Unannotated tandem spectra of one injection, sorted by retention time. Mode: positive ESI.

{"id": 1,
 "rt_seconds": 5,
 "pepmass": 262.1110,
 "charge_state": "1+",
 "Mz": [239.095, 91.058, 73.047, 240.096, 221.084, 241.093, 222.086, 239.124, 232.063, 74.051],
 "i": [100, 62, 54, 21, 10, 4, 3, 3, 3, 3]}

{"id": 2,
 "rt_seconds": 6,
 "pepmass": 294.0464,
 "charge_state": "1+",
 "Mz": [269.015, 225.043, 285.009, 149.023, 91.058, 270.015, 271.032, 73.047, 294.046, 286.011],
 "i": [100, 80, 46, 36, 33, 29, 25, 23, 21, 11]}

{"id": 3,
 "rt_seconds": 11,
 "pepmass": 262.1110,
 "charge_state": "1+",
 "Mz": [239.095, 91.058, 73.047, 240.096, 221.084, 219.952, 241.092, 239.067, 239.123, 74.047],
 "i": [100, 55, 46, 19, 9, 7, 5, 3, 3, 2]}

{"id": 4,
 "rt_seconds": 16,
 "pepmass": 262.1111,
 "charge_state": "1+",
 "Mz": [239.095, 91.058, 73.047, 240.096, 221.084, 224.257, 239.066, 116.052, 74.047, 88.022],
 "i": [100, 57, 54, 20, 12, 4, 3, 3, 2, 2]}

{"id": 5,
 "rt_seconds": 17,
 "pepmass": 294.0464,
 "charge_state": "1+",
 "Mz": [269.014, 225.043, 285.010, 149.023, 91.058, 271.032, 270.015, 73.047, 294.047, 218.813],
 "i": [100, 57, 42, 33, 30, 22, 21, 20, 17, 16]}

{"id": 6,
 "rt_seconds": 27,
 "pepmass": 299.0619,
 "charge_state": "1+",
 "Mz": [299.062, 283.030, 244.886, 264.892, 274.880, 91.058, 284.031, 246.888, 292.888, 74.097],
 "i": [100, 24, 12, 9, 8, 8, 8, 8, 8, 7]}

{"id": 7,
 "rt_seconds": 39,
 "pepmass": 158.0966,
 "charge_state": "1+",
 "Mz": [116.006, 79.022, 107.000, 158.097, 61.011, 86.004, 117.003, 125.011, 107.998, 76.999],
 "i": [100, 75, 47, 29, 13, 9, 9, 5, 4, 4]}

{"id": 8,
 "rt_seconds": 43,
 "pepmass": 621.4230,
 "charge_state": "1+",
 "Mz": [74.097, 183.162, 185.159, 147.186, 184.166, 75.100, 57.071],
 "i": [100, 55, 15, 11, 5, 5, 1]}

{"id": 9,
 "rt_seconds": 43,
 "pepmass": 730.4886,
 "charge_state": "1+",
 "Mz": [74.097, 183.162, 185.159, 147.186, 184.166, 292.228, 75.100, 294.227, 401.294, 403.289],
 "i": [100, 90, 20, 14, 7, 5, 4, 3, 3, 2]}

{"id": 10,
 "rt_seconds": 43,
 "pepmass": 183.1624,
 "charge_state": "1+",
 "Mz": [74.097, 159.014, 79.022, 154.947, 61.011, 130.982, 144.998, 116.966, 172.957, 57.071],
 "i": [100, 53, 20, 16, 16, 16, 12, 10, 9, 8]}

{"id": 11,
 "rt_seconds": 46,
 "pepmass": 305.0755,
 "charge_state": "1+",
 "Mz": [62.019, 64.015, 177.017, 159.006, 216.891, 246.939, 175.001, 234.901, 61.011, 218.044],
 "i": [100, 77, 58, 53, 45, 42, 41, 40, 38, 33]}

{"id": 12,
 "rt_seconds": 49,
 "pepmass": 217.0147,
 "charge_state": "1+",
 "Mz": [157.011, 171.055, 61.011, 194.943, 212.951, 166.946, 159.006, 217.014, 176.970, 204.965],
 "i": [100, 64, 34, 24, 17, 16, 15, 11, 10, 10]}

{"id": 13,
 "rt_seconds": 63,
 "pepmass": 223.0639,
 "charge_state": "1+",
 "Mz": [62.019, 192.964, 91.058, 73.047, 190.985, 223.063, 150.951, 61.011, 174.954, 155.975],
 "i": [100, 42, 28, 25, 23, 21, 16, 12, 12, 11]}

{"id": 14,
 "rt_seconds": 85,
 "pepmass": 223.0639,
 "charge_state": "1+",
 "Mz": [192.964, 62.019, 91.058, 223.064, 73.047, 190.985, 155.975, 174.954, 176.969, 209.012],
 "i": [100, 65, 59, 44, 39, 37, 32, 29, 19, 19]}

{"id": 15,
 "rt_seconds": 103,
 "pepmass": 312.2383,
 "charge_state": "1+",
 "Mz": [74.097, 57.071, 89.061, 303.333, 182.221, 218.868, 185.054, 102.074],
 "i": [100, 10, 6, 5, 4, 4, 4, 4]}

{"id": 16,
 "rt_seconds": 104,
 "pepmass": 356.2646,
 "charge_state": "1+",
 "Mz": [74.097, 91.058, 73.047, 285.011, 57.071, 286.003, 204.007, 89.060, 75.100, 213.112],
 "i": [100, 19, 14, 7, 6, 4, 4, 4, 3, 3]}

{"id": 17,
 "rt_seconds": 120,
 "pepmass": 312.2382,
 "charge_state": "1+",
 "Mz": [74.097, 57.071, 225.127, 303.342, 89.061, 209.097, 108.946, 259.944, 223.116],
 "i": [100, 10, 6, 6, 6, 5, 4, 4, 4]}

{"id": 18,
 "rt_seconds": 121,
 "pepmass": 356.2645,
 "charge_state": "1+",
 "Mz": [74.097, 91.058, 73.047, 285.010, 229.943, 96.091],
 "i": [100, 22, 14, 10, 5, 4]}

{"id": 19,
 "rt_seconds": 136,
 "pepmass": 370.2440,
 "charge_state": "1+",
 "Mz": [74.097, 91.058, 73.047, 285.010, 89.060, 57.071, 167.056, 320.886, 54.938, 59.050],
 "i": [100, 25, 15, 12, 9, 9, 9, 7, 6, 5]}

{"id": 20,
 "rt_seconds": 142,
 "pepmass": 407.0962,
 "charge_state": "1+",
 "Mz": [407.096, 287.145, 405.204, 106.065, 387.192, 327.138, 366.924, 74.097, 142.938, 58.066],
 "i": [100, 23, 21, 9, 9, 7, 7, 7, 7, 6]}

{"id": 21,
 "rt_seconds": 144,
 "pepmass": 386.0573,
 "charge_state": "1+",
 "Mz": [224.128, 359.196, 212.129, 74.097, 148.075, 192.101, 225.132, 87.045, 221.248],
 "i": [100, 33, 21, 16, 5, 5, 5, 3, 3]}

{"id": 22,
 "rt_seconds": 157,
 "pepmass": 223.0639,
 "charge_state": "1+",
 "Mz": [192.964, 217.244, 190.986, 91.058, 155.975, 73.048, 174.954, 223.064, 177.957, 62.019],
 "i": [100, 47, 41, 39, 36, 35, 28, 22, 19, 18]}

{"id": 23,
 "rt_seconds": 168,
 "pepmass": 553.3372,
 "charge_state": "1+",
 "Mz": [74.097, 400.289, 327.202, 62.964, 57.071, 428.923, 75.100, 50.930],
 "i": [100, 18, 11, 6, 6, 5, 4, 4]}

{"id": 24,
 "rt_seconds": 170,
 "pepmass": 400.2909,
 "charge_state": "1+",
 "Mz": [74.097, 217.241, 57.071, 89.060, 303.341, 75.100, 71.086, 133.086, 93.003],
 "i": [100, 13, 11, 6, 5, 4, 4, 3, 2]}

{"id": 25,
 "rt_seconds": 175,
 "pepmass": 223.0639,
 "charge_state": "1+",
 "Mz": [192.964, 155.975, 223.064, 177.956, 91.058, 73.047, 158.977, 200.972, 190.985, 144.997],
 "i": [100, 89, 56, 50, 50, 50, 44, 41, 40, 39]}

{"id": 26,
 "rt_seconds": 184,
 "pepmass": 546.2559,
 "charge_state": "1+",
 "Mz": [393.209, 394.212, 217.932, 74.097, 217.957, 303.326, 252.279, 172.960, 102.034],
 "i": [100, 20, 11, 10, 9, 7, 5, 5, 4]}

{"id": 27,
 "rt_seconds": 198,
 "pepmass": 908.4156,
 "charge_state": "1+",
 "Mz": [318.131, 319.135, 274.141, 208.058, 336.141, 359.158, 275.145, 220.050, 164.068],
 "i": [100, 14, 12, 10, 6, 4, 2, 1, 1]}

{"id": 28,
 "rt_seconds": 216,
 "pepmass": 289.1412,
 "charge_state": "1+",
 "Mz": [289.141, 74.097, 237.909, 130.946, 209.858, 122.022, 267.771],
 "i": [100, 11, 5, 5, 4, 4, 4]}

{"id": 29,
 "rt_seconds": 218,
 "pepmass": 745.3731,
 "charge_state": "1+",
 "Mz": [355.202, 144.081, 212.128, 356.205, 224.128, 145.084, 213.132, 357.208],
 "i": [100, 32, 17, 17, 3, 2, 2, 1]}

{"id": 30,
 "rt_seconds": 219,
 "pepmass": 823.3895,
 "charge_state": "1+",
 "Mz": [355.202, 144.081, 356.205, 212.129, 145.084, 303.319, 357.205, 224.129, 213.133, 194.117],
 "i": [100, 27, 18, 15, 3, 2, 2, 2, 2, 1]}

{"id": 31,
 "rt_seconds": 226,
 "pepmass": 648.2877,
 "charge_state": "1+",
 "Mz": [495.241, 496.246, 437.235, 219.230, 531.236, 198.912, 58.089, 531.959],
 "i": [100, 20, 13, 9, 5, 4, 4, 4]}

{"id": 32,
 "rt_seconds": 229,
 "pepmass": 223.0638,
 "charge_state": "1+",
 "Mz": [155.975, 73.047, 91.058, 177.956, 144.997, 223.065, 200.972, 201.023, 156.982, 158.977],
 "i": [100, 78, 72, 69, 49, 49, 48, 37, 33, 29]}

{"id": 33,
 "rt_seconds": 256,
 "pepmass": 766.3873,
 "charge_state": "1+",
 "Mz": [613.341, 614.340, 303.337, 613.237, 516.852, 559.002, 207.002, 376.440, 107.090, 89.059],
 "i": [100, 19, 10, 7, 4, 4, 4, 4, 4, 4]}

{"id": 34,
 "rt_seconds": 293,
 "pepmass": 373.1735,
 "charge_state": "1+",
 "Mz": [332.147, 280.029, 333.150, 262.019, 234.025, 248.003, 222.024, 350.157, 303.348, 89.060],
 "i": [100, 24, 18, 15, 11, 10, 8, 7, 5, 5]}

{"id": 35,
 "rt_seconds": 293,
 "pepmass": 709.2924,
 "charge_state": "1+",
 "Mz": [90.977, 244.056, 332.147, 212.030, 245.060, 62.982, 333.152, 89.060, 400.137, 350.159],
 "i": [100, 98, 51, 17, 11, 9, 8, 7, 6, 5]}

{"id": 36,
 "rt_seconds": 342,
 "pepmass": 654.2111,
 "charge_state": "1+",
 "Mz": [329.011, 346.037, 301.015, 299.018, 327.013, 302.022, 344.038, 248.094, 300.024, 303.031],
 "i": [100, 84, 78, 49, 44, 42, 41, 37, 34, 20]}

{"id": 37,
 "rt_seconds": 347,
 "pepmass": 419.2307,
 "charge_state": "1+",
 "Mz": [74.097, 71.086, 57.071, 149.023, 85.102, 346.143, 75.100, 218.059, 150.027, 72.089],
 "i": [100, 19, 19, 17, 9, 6, 3, 3, 1, 1]}

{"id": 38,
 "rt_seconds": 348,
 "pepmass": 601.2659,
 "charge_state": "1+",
 "Mz": [212.071, 198.055, 287.082, 347.103, 408.170, 480.177, 315.078, 288.086, 436.169, 213.074],
 "i": [100, 90, 60, 31, 25, 16, 16, 13, 12, 12]}

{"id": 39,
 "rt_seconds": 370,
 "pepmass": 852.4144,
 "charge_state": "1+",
 "Mz": [852.416, 303.334, 580.308, 115.961, 83.050, 588.911, 190.776, 236.003, 95.897, 491.931],
 "i": [100, 11, 6, 4, 4, 4, 4, 4, 3, 3]}

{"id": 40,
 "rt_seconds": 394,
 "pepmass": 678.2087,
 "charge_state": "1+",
 "Mz": [370.035, 368.037, 635.167, 369.040, 371.038, 376.185, 348.190, 138.053, 678.209, 326.992],
 "i": [100, 38, 18, 17, 17, 14, 11, 10, 10, 8]}

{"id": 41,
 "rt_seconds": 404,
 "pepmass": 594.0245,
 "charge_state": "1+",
 "Mz": [594.025, 342.990, 361.000, 66.001, 394.014, 341.982, 592.030, 343.994, 362.002, 359.994],
 "i": [100, 10, 9, 4, 3, 3, 2, 2, 2, 2]}

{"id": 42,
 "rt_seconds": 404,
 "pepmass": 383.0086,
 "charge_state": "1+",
 "Mz": [359.993, 355.961, 341.982, 360.996, 216.853, 313.988, 74.097, 359.037, 315.042, 356.965],
 "i": [100, 37, 29, 21, 16, 12, 12, 11, 10, 6]}

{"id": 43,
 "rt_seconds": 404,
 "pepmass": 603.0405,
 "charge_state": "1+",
 "Mz": [603.040, 74.097, 350.997, 89.060, 89.118, 133.085, 225.148],
 "i": [100, 17, 17, 11, 7, 6, 6]}

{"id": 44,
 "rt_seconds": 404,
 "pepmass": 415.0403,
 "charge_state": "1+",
 "Mz": [350.998, 74.097, 217.018, 352.000, 89.060, 154.122, 303.323, 350.001, 352.996, 402.960],
 "i": [100, 37, 28, 20, 12, 11, 8, 7, 7, 6]}

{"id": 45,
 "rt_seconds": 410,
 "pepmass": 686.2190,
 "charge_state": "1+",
 "Mz": [317.028, 319.027, 299.017, 238.111, 318.031, 301.015, 257.991, 74.097, 315.012, 220.098],
 "i": [100, 53, 29, 22, 16, 14, 14, 13, 11, 7]}

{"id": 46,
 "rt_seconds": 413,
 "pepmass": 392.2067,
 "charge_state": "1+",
 "Mz": [74.097, 181.050, 319.118, 165.055, 57.071, 251.091, 69.034, 75.100, 320.121, 182.054],
 "i": [100, 21, 18, 11, 10, 10, 6, 4, 3, 2]}

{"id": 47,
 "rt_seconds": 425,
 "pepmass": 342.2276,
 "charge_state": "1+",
 "Mz": [306.279, 74.097, 307.283, 220.281, 89.060, 340.281, 90.977, 229.962, 303.333, 274.335],
 "i": [100, 28, 20, 18, 14, 13, 8, 7, 7, 7]}

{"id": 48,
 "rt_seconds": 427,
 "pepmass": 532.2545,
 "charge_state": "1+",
 "Mz": [203.070, 181.050, 74.097, 245.081, 365.140, 217.997, 179.070, 381.134, 204.074, 353.137],
 "i": [100, 96, 84, 32, 21, 17, 14, 11, 9, 9]}

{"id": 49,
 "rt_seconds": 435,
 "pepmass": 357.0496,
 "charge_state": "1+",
 "Mz": [91.058, 73.047, 186.092, 74.097, 343.000, 324.986, 114.074, 303.331, 57.071, 144.081],
 "i": [100, 65, 51, 50, 16, 9, 9, 5, 5, 5]}

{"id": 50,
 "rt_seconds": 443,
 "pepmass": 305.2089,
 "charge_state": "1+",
 "Mz": [305.209, 226.894, 208.883, 90.977, 180.888, 255.881, 280.868, 283.042, 219.104, 301.054],
 "i": [100, 79, 40, 20, 13, 10, 9, 8, 7, 7]}

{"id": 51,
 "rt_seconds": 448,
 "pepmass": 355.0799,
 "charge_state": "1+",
 "Mz": [242.955, 74.097, 355.081, 198.965, 91.058, 73.047, 90.977, 256.264, 57.071, 285.009],
 "i": [100, 54, 47, 38, 18, 15, 10, 8, 8, 8]}

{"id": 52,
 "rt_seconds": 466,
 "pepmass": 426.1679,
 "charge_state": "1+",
 "Mz": [74.097, 57.071, 90.977, 98.111, 332.327, 69.034, 54.058, 192.883],
 "i": [100, 12, 10, 5, 5, 5, 4, 4]}

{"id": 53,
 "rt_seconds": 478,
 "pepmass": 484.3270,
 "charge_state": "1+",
 "Mz": [74.097, 100.076, 57.071, 75.100, 101.060],
 "i": [100, 14, 11, 3, 1]}

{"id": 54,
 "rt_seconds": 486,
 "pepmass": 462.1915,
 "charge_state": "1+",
 "Mz": [74.097, 255.065, 389.102, 107.050, 390.105, 57.071, 256.069, 75.100, 227.070, 255.039],
 "i": [100, 69, 58, 16, 12, 9, 9, 4, 1, 1]}

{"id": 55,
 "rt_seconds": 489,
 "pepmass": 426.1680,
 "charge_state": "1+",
 "Mz": [74.097, 255.042, 353.079, 57.071, 257.040, 335.069, 256.045, 75.100, 218.115, 215.011],
 "i": [100, 36, 13, 10, 5, 4, 4, 3, 2, 2]}

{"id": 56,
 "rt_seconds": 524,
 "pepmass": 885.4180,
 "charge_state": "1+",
 "Mz": [74.097, 105.034, 122.060, 217.205, 217.231, 286.108, 303.325, 75.101, 387.260, 422.874],
 "i": [100, 29, 24, 10, 7, 6, 5, 4, 3, 3]}

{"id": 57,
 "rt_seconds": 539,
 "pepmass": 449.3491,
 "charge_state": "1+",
 "Mz": [74.097, 376.260, 377.263, 57.071, 302.187, 75.100, 293.185, 292.202, 449.349, 209.129],
 "i": [100, 83, 19, 11, 5, 4, 3, 2, 2, 2]}

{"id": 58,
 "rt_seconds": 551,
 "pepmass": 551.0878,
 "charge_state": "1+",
 "Mz": [140.068, 365.138, 74.097, 549.376, 366.145, 303.329, 141.071, 164.195, 166.798],
 "i": [100, 18, 15, 6, 4, 4, 2, 2, 2]}

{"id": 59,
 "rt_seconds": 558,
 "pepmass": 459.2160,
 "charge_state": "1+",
 "Mz": [459.216, 51.023, 74.097, 329.152, 218.053, 51.026, 50.912],
 "i": [100, 4, 2, 1, 1, 1, 1]}

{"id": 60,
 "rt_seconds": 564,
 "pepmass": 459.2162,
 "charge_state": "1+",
 "Mz": [459.216, 74.097, 51.023, 57.071, 457.314, 81.071, 75.100, 50.912, 351.290, 236.907],
 "i": [100, 25, 4, 2, 2, 1, 1, 1, 1, 1]}

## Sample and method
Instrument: Q Exactive HF
Preparation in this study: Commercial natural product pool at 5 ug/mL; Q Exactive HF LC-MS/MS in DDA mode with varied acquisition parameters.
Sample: method: DDA, isolation window setting 4; dose: 5 ug/mL; material: commercial natural products pool
Dataset: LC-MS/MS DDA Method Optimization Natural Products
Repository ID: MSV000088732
